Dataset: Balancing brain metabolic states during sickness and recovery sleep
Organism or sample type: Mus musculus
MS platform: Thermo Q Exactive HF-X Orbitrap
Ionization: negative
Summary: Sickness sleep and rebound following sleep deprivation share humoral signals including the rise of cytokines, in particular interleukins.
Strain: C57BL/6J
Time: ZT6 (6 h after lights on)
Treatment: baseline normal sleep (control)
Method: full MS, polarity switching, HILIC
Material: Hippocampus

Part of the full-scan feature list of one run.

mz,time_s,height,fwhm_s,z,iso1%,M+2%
174.9597,1013,7.2e5,27,-,-,-
106.0407,1013,4.3e5,5,-,-,-
570.8474,1013,3.7e5,70,-,-,-
174.9745,1015,7.5e5,16,-,-,-
196.9381,1016,3.1e6,5,-,-,-
93.0010,1016,8.8e5,5,-,-,-
219.1748,1019,3.3e6,10,-,-,-
84.0089,1019,1.5e6,6,-,-,-
101.0241,1019,6.5e5,46,-,-,-
179.0556,1020,1.0e6,11,-,-,-
174.9516,1020,9.3e5,10,-,-,-
143.1073,1021,3.3e6,5,-,-,-
94.9803,1022,4.8e6,3,-,-,-
196.9381,1022,3.2e6,6,-,-,-
73.0293,1022,2.7e6,5,-,-,-
101.0605,1023,4.4e6,27,-,-,-
174.9519,1024,9.9e5,18,-,-,-
174.9369,1024,7.8e5,15,-,-,-
73.0293,1025,2.8e6,24,-,-,-
179.0556,1025,9.9e5,10,-,-,-
94.9804,1026,4.8e6,9,-,-,-
196.9381,1026,2.9e6,10,-,-,-
219.1749,1028,3.3e6,6,-,-,-
112.0513,1028,2.5e6,10,-,-,-
176.9603,1028,1.6e6,46,-,-,-
94.9901,1029,2.4e6,6,-,-,-
157.9490,1029,4.2e5,150,-,-,-
121.0291,1030,4.3e6,11,-,-,-
84.0089,1030,1.6e6,47,-,-,-
115.0397,1030,9.1e5,20,-,-,-
219.1749,1031,3.3e6,6,-,-,-
94.9905,1031,2.3e6,3,-,-,-
93.0010,1031,9.1e5,18,-,-,-
174.9752,1031,7.5e5,15,-,-,-
176.9355,1031,4.1e5,150,-,-,-
174.9764,1032,3.1e5,6,-,-,-
94.9900,1034,2.5e6,9,-,-,-
102.0557,1034,7.5e5,62,-,-,-
724.8316,1034,4.4e5,86,-,-,-
78.9588,1035,3.3e6,9,-,-,-
166.9932,1035,1.2e6,78,-,-,-
156.9424,1035,5.5e5,17,-,-,-
332.9094,1035,4.0e5,140,-,-,-
219.1748,1037,3.0e6,9,-,-,-
171.1387,1039,1.6e6,26,-,-,-
174.9632,1039,3.0e5,8,-,-,-
138.0193,1040,3.8e6,39,-,-,-
89.0242,1041,1.7e6,20,-,-,-
214.9362,1044,1.1e6,61,-,-,-
94.9804,1046,4.3e6,5,-,-,-
94.9901,1046,2.5e6,7,-,-,-
174.9520,1046,1.0e6,32,-,-,-
143.1073,1047,3.3e6,9,-,-,-
212.9121,1047,1.3e6,14,-,-,-
94.9901,1048,2.2e6,5,-,-,-
94.9803,1049,4.3e6,5,-,-,-
121.0291,1049,4.2e6,9,-,-,-
158.9499,1049,3.6e5,150,-,-,-
78.9588,1050,3.1e6,23,-,-,-
112.0513,1050,2.5e6,8,-,-,-
93.0011,1050,9.4e5,9,-,-,-
138.0193,1051,3.5e6,9,-,-,-
94.9804,1052,4.6e6,5,-,-,-
89.0243,1052,1.5e6,9,-,-,-
179.0556,1052,1.0e6,15,-,-,-
174.9370,1052,7.5e5,9,-,-,-
93.0343,1053,4.8e6,71,-,-,-
73.0293,1053,2.6e6,9,-,-,-
96.9693,1053,2.3e6,14,-,-,-
165.0404,1053,7.6e5,153,-,-,-
143.1073,1055,3.3e6,6,-,-,-
219.1749,1055,3.3e6,18,-,-,-
94.9803,1056,4.7e6,10,-,-,-
157.1229,1056,4.4e6,27,-,-,-
94.9904,1057,2.1e6,6,-,-,-
171.1387,1057,1.5e6,7,-,-,-
272.8869,1057,3.0e5,143,-,-,-
174.9515,1058,9.7e5,8,-,-,-
358.9057,1059,4.7e5,139,-,-,-
93.0011,1060,9.2e5,14,-,-,-
85.0292,1060,6.6e5,5,-,-,-
121.0291,1061,4.3e6,26,-,-,-
138.0193,1061,3.8e6,21,-,-,-
87.0449,1061,3.4e6,68,-,-,-
73.0293,1061,2.7e6,11,-,-,-
115.0397,1061,9.3e5,19,-,-,-
143.1073,1063,3.3e6,11,-,-,-
112.0513,1063,2.4e6,18,-,-,-
212.9120,1063,1.2e6,11,-,-,-
174.9521,1063,9.1e5,10,-,-,-
174.9747,1063,8.0e5,14,-,-,-
157.1230,1066,4.0e6,9,-,-,-
78.9588,1067,3.1e6,8,-,-,-
93.0011,1067,8.4e5,5,-,-,-
73.0293,1069,2.7e6,11,-,-,-
196.9381,1070,2.4e6,29,-,-,-
89.0242,1070,1.5e6,10,-,-,-
115.0397,1070,9.3e5,21,-,-,-
143.1074,1073,3.2e6,8,-,-,-
174.9606,1073,9.5e5,70,-,-,-
174.9631,1074,3.0e5,23,-,-,-
219.1749,1075,3.3e6,21,-,-,-
78.9589,1075,3.1e6,20,-,-,-
112.0513,1075,2.3e6,19,-,-,-
174.0404,1075,1.3e6,97,-,-,-
94.9927,1075,4.2e5,6,-,-,-
179.0556,1077,1.2e6,14,-,-,-
174.9616,1077,8.1e5,9,-,-,-
84.0089,1078,1.6e6,7,-,-,-
238.8912,1078,7.3e5,117,-,-,-
94.9804,1079,4.5e6,20,-,-,-
157.1229,1079,4.2e6,21,-,-,-
171.1387,1079,1.5e6,17,-,-,-
89.0242,1079,1.5e6,11,-,-,-
351.9232,1079,8.5e5,144,-,-,-
121.0291,1081,4.5e6,11,-,-,-
93.0343,1081,4.5e6,8,-,-,-
101.0605,1081,4.4e6,8,-,-,-
87.0449,1081,3.8e6,14,-,-,-
143.1073,1081,3.4e6,10,-,-,-
73.0293,1081,2.7e6,10,-,-,-
93.0011,1081,9.1e5,14,-,-,-
129.0917,1084,2.3e6,5,-,-,-
96.9693,1085,2.1e6,6,-,-,-
174.9597,1085,6.9e5,10,1,13,-
84.0088,1086,1.5e6,7,1,5,-
101.0605,1087,4.2e6,7,-,-,-
89.0242,1087,1.4e6,18,-,-,-
548.8530,1087,5.2e5,132,-,-,-
93.0343,1088,4.5e6,17,-,-,-
138.0193,1088,3.9e6,10,-,-,-
219.1748,1088,3.3e6,9,-,-,-
174.0404,1088,1.7e6,19,-,-,-
176.9603,1088,1.4e6,25,-,-,-
93.0011,1088,9.8e5,12,-,-,-
129.0917,1090,2.5e6,3,-,-,-
73.0293,1090,2.5e6,9,-,-,-
143.1073,1091,3.3e6,5,-,-,-
174.9748,1091,7.8e5,23,-,-,-
84.0089,1092,1.5e6,9,-,-,-
80.9649,1092,3.4e5,16,-,-,-
94.9903,1093,2.2e6,8,-,-,-
157.1229,1094,4.1e6,9,-,-,-
179.0556,1094,1.3e6,23,-,-,-
174.9517,1094,1.0e6,28,-,-,-
101.0241,1094,7.0e5,46,-,-,-
85.0293,1094,6.2e5,16,-,-,-
94.9804,1095,4.5e6,9,-,-,-
78.9589,1095,2.9e6,5,-,-,-
196.9381,1095,2.1e6,5,-,-,-
121.0292,1096,4.1e6,9,-,-,-
115.0761,1097,4.9e6,17,-,-,-
96.9693,1097,2.2e6,16,-,-,-
94.9901,1097,2.1e6,10,-,-,-
216.9248,1097,8.4e5,107,-,-,-
219.1749,1101,3.1e6,10,-,-,-
138.0193,1102,3.8e6,12,-,-,-
87.0449,1102,3.5e6,12,-,-,-
73.0293,1102,2.7e6,9,-,-,-
115.0761,1103,4.7e6,8,-,-,-
84.0089,1103,1.6e6,16,-,-,-
171.1387,1103,1.5e6,8,-,-,-
143.1073,1104,3.3e6,14,-,-,-
374.8655,1104,5.8e5,125,-,-,-
174.9363,1104,5.8e5,7,-,-,-
115.0761,1106,4.8e6,11,-,-,-
219.1749,1106,3.2e6,16,-,-,-
78.9588,1106,3.0e6,12,-,-,-
94.9904,1106,2.2e6,10,-,-,-
96.9693,1106,2.2e6,10,-,-,-
93.0011,1106,9.1e5,21,-,-,-
372.8893,1108,6.6e5,141,-,-,-
171.1387,1109,1.5e6,8,-,-,-
121.0291,1110,4.0e6,12,-,-,-
112.0513,1110,2.3e6,39,-,-,-
174.9607,1110,8.7e5,35,-,-,-
73.0293,1111,2.4e6,11,-,-,-
78.9589,1112,3.1e6,5,-,-,-
174.9517,1112,9.2e5,15,-,-,-
129.0918,1113,2.2e6,8,-,-,-
121.0291,1114,4.2e6,9,-,-,-
176.9603,1114,1.6e6,44,-,-,-
179.0556,1114,1.3e6,23,-,-,-
157.1229,1117,4.0e6,12,-,-,-
89.0242,1117,1.7e6,19,-,-,-
214.9361,1117,1.1e6,61,-,-,-
143.1073,1118,3.2e6,10,-,-,-
94.9901,1118,2.4e6,15,-,-,-
96.9693,1118,2.2e6,11,-,-,-
174.0405,1118,1.7e6,11,-,-,-
87.7309,1118,3.3e5,143,-,-,-
91.0218,1119,4.8e6,7,-,-,-
115.0761,1119,4.6e6,6,-,-,-
89.0242,1119,1.6e6,7,1,5,-
174.9374,1119,8.7e5,67,-,-,-
93.0010,1119,8.6e5,7,-,-,-
174.9749,1120,7.9e5,19,-,-,-
171.1387,1121,1.5e6,10,-,-,-
234.9353,1121,1.5e6,106,-,-,-
352.9240,1121,8.9e5,143,-,-,-
73.0293,1122,2.2e6,8,-,-,-
702.8480,1122,7.7e5,119,-,-,-
550.8417,1122,5.5e5,78,-,-,-
878.8123,1122,3.8e5,47,-,-,-
219.1749,1125,3.2e6,16,-,-,-
78.9588,1125,3.1e6,8,-,-,-
174.0404,1125,1.8e6,6,-,-,-
93.0011,1125,9.1e5,8,-,-,-
156.9418,1125,3.0e5,16,-,-,-
216.9247,1126,9.2e5,18,-,-,-
174.9740,1127,6.6e5,3,-,-,-
96.9693,1128,2.4e6,5,-,-,-
94.9910,1128,2.2e6,6,-,-,-
374.8777,1128,1.7e6,89,-,-,-
726.7924,1128,1.2e6,116,-,-,-
174.9522,1128,1.0e6,28,-,-,-
94.9927,1129,7.6e5,10,-,-,-
550.8291,1129,5.6e5,125,-,-,-
113.0353,1129,3.0e5,93,-,-,-
94.9901,1130,2.5e6,6,-,-,-
157.1229,1131,4.0e6,10,-,-,-
138.0193,1131,3.8e6,26,-,-,-
87.0449,1131,3.3e6,11,-,-,-
112.0513,1131,2.7e6,7,-,-,-
129.0917,1131,2.6e6,16,-,-,-
174.9608,1131,8.3e5,17,-,-,-
93.0343,1132,4.4e6,34,-,-,-
179.0556,1132,1.4e6,19,-,-,-
115.0397,1132,9.3e5,55,-,-,-
216.9247,1132,8.8e5,18,-,-,-
272.9235,1132,8.7e5,142,-,-,-
174.9526,1132,8.4e5,12,-,-,-
174.9758,1132,6.2e5,6,-,-,-
73.0293,1134,2.5e6,24,-,-,-
115.0761,1135,4.8e6,7,-,-,-
174.9619,1135,3.8e5,14,-,-,-
166.9932,1136,1.2e6,56,-,-,-
174.9748,1136,7.3e5,25,-,-,-
93.0343,1137,4.2e6,5,-,-,-
101.0605,1137,3.9e6,6,-,-,-
143.1074,1137,3.3e6,40,-,-,-
129.0918,1137,2.4e6,18,-,-,-
96.9693,1137,2.2e6,9,-,-,-
392.8760,1137,1.3e6,147,-,-,-
84.0088,1137,1.3e6,3,-,-,-
179.0557,1138,1.5e6,47,-,-,-
83.0249,1138,5.0e5,36,-,-,-
87.0449,1139,2.9e6,9,-,-,-
89.0242,1140,1.5e6,10,-,-,-
115.0761,1141,4.7e6,6,-,-,-
96.9693,1141,2.2e6,7,-,-,-
94.9927,1141,8.7e5,6,-,-,-
116.9282,1141,6.6e5,156,-,-,-
94.9803,1143,4.4e6,6,-,-,-
93.0343,1144,3.9e6,6,-,-,-
94.9928,1146,9.2e5,7,-,-,-
109.0404,1146,7.5e5,34,-,-,-
96.9598,1146,3.9e5,22,-,-,-
94.9804,1147,4.6e6,7,-,-,-
174.0404,1148,2.1e6,17,-,-,-
146.0455,1148,3.2e5,104,-,-,-
121.0293,1149,3.9e6,9,-,-,-
93.0012,1149,7.2e5,10,-,-,-
394.8837,1151,3.0e5,20,-,-,-
196.9382,1152,2.6e6,64,-,-,-
134.0470,1152,1.3e6,7,-,-,-
312.9003,1152,3.2e5,18,-,-,-
93.0344,1153,4.0e6,10,-,-,-
234.9230,1153,2.9e6,22,-,-,-
255.2324,1153,2.5e6,48,-,-,-
194.9055,1153,1.9e6,9,-,-,-
89.0242,1153,1.5e6,37,-,-,-
311.1681,1153,7.3e5,13,1,19,5
330.9107,1153,4.3e5,19,-,-,-
115.0761,1154,4.3e6,7,-,-,-
265.1475,1154,2.1e6,13,1,13,5
252.9336,1154,1.4e6,21,-,-,-
325.1837,1154,8.3e5,13,1,19,-
339.1993,1154,4.1e5,13,1,16,-
297.1524,1154,3.2e5,14,-,-,-
84.0089,1155,1.5e6,23,-,-,-
170.9966,1155,4.2e5,41,-,-,-
235.1209,1155,3.3e5,13,1,13,-
264.1600,1158,3.9e5,16,-,-,-
93.0011,1160,7.1e5,30,-,-,-
115.0762,1162,4.7e6,25,-,-,-
84.0089,1162,1.4e6,57,-,-,-
205.1593,1162,8.1e5,9,1,14,-
105.9357,1162,4.5e5,19,-,-,-
233.1906,1162,4.5e5,8,1,18,-
101.0605,1163,4.0e6,7,-,-,-
248.9727,1163,1.3e6,9,-,-,-
172.9575,1163,7.0e5,23,-,-,-
93.0343,1164,4.2e6,8,-,-,-
121.0292,1164,4.0e6,10,-,-,-
138.0193,1164,3.6e6,21,-,-,-
171.1387,1164,1.5e6,44,-,-,-
102.0557,1164,7.6e5,84,-,-,-
116.9283,1165,3.8e6,18,-,-,-
112.0514,1165,2.5e6,23,-,-,-
91.0219,1168,4.8e6,29,-,-,-
195.9054,1168,4.2e5,53,-,-,-
101.0605,1171,4.0e6,3,-,-,-
143.1073,1171,3.2e6,6,-,-,-
96.9694,1171,2.4e6,30,-,-,-
116.9282,1172,4.7e6,6,-,-,-
93.0343,1172,4.2e6,10,-,-,-
121.0292,1172,3.9e6,6,-,-,-
112.0513,1172,2.4e6,7,-,-,-
141.0109,1172,4.7e5,9,1,10,31
194.9054,1173,2.9e6,30,-,-,-
272.8826,1173,5.1e5,46,-,-,-
115.0762,1176,4.7e6,6,-,-,-
93.0344,1176,4.1e6,9,-,-,-
117.9283,1178,5.2e5,93,-,-,-
115.0761,1179,4.9e6,10,-,-,-
73.0293,1179,2.5e6,15,-,-,-
135.9447,1179,1.4e6,21,-,-,-
165.0404,1179,6.5e5,8,-,-,-
116.9282,1180,4.3e6,13,-,-,-
121.0291,1180,3.9e6,8,-,-,-
87.0449,1180,3.3e6,10,-,-,-
85.0293,1181,6.8e5,14,-,-,-
91.0218,1184,4.5e6,9,-,-,-
73.0293,1187,2.5e6,8,-,-,-
93.0011,1187,6.9e5,11,-,-,-
351.3103,1188,7.7e5,46,1,6,-
233.8711,1188,6.4e5,46,-,-,-
76.9698,1188,3.9e5,96,-,-,-
91.0218,1189,4.6e6,18,-,-,-
96.9693,1189,2.4e6,24,-,-,-
135.9447,1189,1.7e6,10,1,4,37
95.9799,1189,4.4e5,48,-,-,-
121.0291,1191,4.0e6,25,-,-,-
78.9588,1191,6.5e5,10,-,-,-
129.0383,1191,6.2e5,178,-,-,-
101.0605,1192,4.0e6,15,-,-,-
126.0305,1192,5.8e5,150,-,-,-
135.9447,1193,1.7e6,16,-,-,-
89.0242,1193,1.3e6,11,-,-,-
174.0403,1194,2.6e6,14,-,-,-
115.0761,1195,4.9e6,11,-,-,-
116.9282,1200,3.9e6,13,-,-,-
73.0293,1200,2.5e6,13,-,-,-
106.0407,1200,1.8e6,7,1,7,-
165.0404,1201,6.5e5,24,1,5,-
101.0605,1204,4.1e6,10,-,-,-
171.1386,1204,1.5e6,39,-,-,-
93.0011,1204,6.3e5,11,-,-,-
174.0403,1206,2.9e6,9,1,6,1
255.2324,1206,2.4e6,22,-,-,-
89.0242,1206,1.4e6,13,-,-,-
112.0513,1207,2.7e6,40,-,-,-
165.0404,1208,6.4e5,7,-,-,-
121.0291,1209,4.1e6,11,-,-,-
101.0605,1210,4.1e6,9,-,-,-
93.0343,1210,4.1e6,21,-,-,-
179.0556,1210,1.0e6,10,-,-,-
116.9282,1211,3.6e6,13,-,-,-
101.0605,1215,4.2e6,3,-,-,-
143.1073,1215,3.3e6,44,-,-,-
73.0293,1215,2.6e6,13,-,-,-
171.1386,1215,1.4e6,11,-,-,-
165.0404,1215,6.3e5,9,-,-,-
91.0219,1216,4.5e6,7,-,-,-
166.9932,1216,1.0e6,11,-,-,-
85.0293,1216,7.3e5,38,-,-,-
89.0242,1218,1.3e6,15,-,-,-
121.0292,1219,3.7e6,5,-,-,-
112.0513,1219,2.3e6,10,-,-,-
179.0557,1219,1.0e6,14,-,-,-
116.9282,1220,3.5e6,20,-,-,-
73.0293,1220,2.4e6,7,-,-,-
165.0404,1224,7.3e5,17,-,-,-
194.9053,1225,1.3e6,34,-,-,-
126.0305,1225,6.9e5,34,-,-,-
84.0089,1226,1.4e6,18,-,-,-
166.9933,1229,1.0e6,15,-,-,-
106.0407,1231,1.4e6,6,-,-,-
78.9588,1232,5.2e5,187,-,-,-
93.0343,1233,4.1e6,8,-,-,-
87.0449,1233,3.3e6,6,-,-,-
112.0513,1233,2.6e6,36,-,-,-
179.0556,1233,9.2e5,26,-,-,-
101.0605,1239,4.4e6,38,-,-,-
121.0291,1239,4.0e6,31,-,-,-
143.1073,1239,3.4e6,24,-,-,-
96.9693,1240,2.2e6,109,-,-,-
84.0089,1240,1.4e6,212,-,-,-
126.0305,1240,7.3e5,11,1,5,-
93.0011,1240,6.4e5,10,-,-,-
93.0343,1241,4.2e6,24,-,-,-
87.0449,1241,3.4e6,11,-,-,-
174.0403,1241,3.4e6,31,-,-,-
73.0293,1241,2.6e6,20,-,-,-
89.0242,1241,1.3e6,46,-,-,-
166.9932,1241,1.0e6,6,-,-,-
101.0241,1241,6.0e5,60,-,-,-
138.0193,1242,3.5e6,38,-,-,-
121.0291,1243,4.0e6,10,-,-,-
